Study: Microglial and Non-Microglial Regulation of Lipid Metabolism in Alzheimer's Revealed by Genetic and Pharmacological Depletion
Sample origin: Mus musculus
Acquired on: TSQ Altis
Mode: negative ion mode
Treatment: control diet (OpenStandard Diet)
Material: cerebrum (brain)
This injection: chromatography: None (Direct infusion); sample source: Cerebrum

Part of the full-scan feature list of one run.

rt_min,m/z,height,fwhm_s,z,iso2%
0.32,509.2,1.3e5,10,-,-
0.32,858.5,1.1e5,13,-,-
0.32,603.5,1.0e5,12,-,-
0.32,626.7,9.5e4,8,-,-
0.32,650.7,8.2e4,5,-,-
0.32,504.3,8.1e4,10,-,-
0.32,917.9,7.4e4,5,-,-
0.32,902.3,7.2e4,10,-,-
0.32,635.8,7.1e4,6,-,-
0.32,975.8,6.8e4,5,-,-
0.32,974.5,6.8e4,5,-,-
0.32,916.6,6.6e4,2,-,-
0.32,602.2,6.6e4,4,-,-
0.32,759.2,6.5e4,3,-,-
0.32,663.0,5.6e4,7,-,-
0.32,984.5,5.5e4,6,1,-
0.32,958.4,5.5e4,14,-,-
0.32,707.0,5.4e4,3,-,-
0.32,915.8,5.0e4,3,-,-
0.32,977.1,4.0e4,4,-,-
0.32,933.2,3.0e4,2,-,-
0.32,950.9,3.0e4,5,-,-
0.33,668.4,1.1e5,4,-,-
0.33,821.5,1.1e5,12,-,-
0.33,743.6,9.7e4,5,-,-
0.33,519.6,8.8e4,12,-,-
0.33,723.9,8.4e4,4,-,-
0.33,630.7,8.3e4,10,-,-
0.33,675.3,7.7e4,5,-,-
0.33,938.3,7.3e4,5,-,-
0.33,868.8,6.9e4,9,-,-
0.33,965.3,6.8e4,9,-,-
0.33,953.2,6.4e4,3,-,-
0.33,898.7,6.4e4,6,-,-
0.33,937.3,6.1e4,3,-,-
0.33,945.5,5.7e4,9,-,-
0.33,948.1,5.7e4,3,-,-
0.33,975.2,5.4e4,11,-,-
0.33,925.7,5.4e4,5,-,-
0.33,934.6,5.4e4,8,1,-
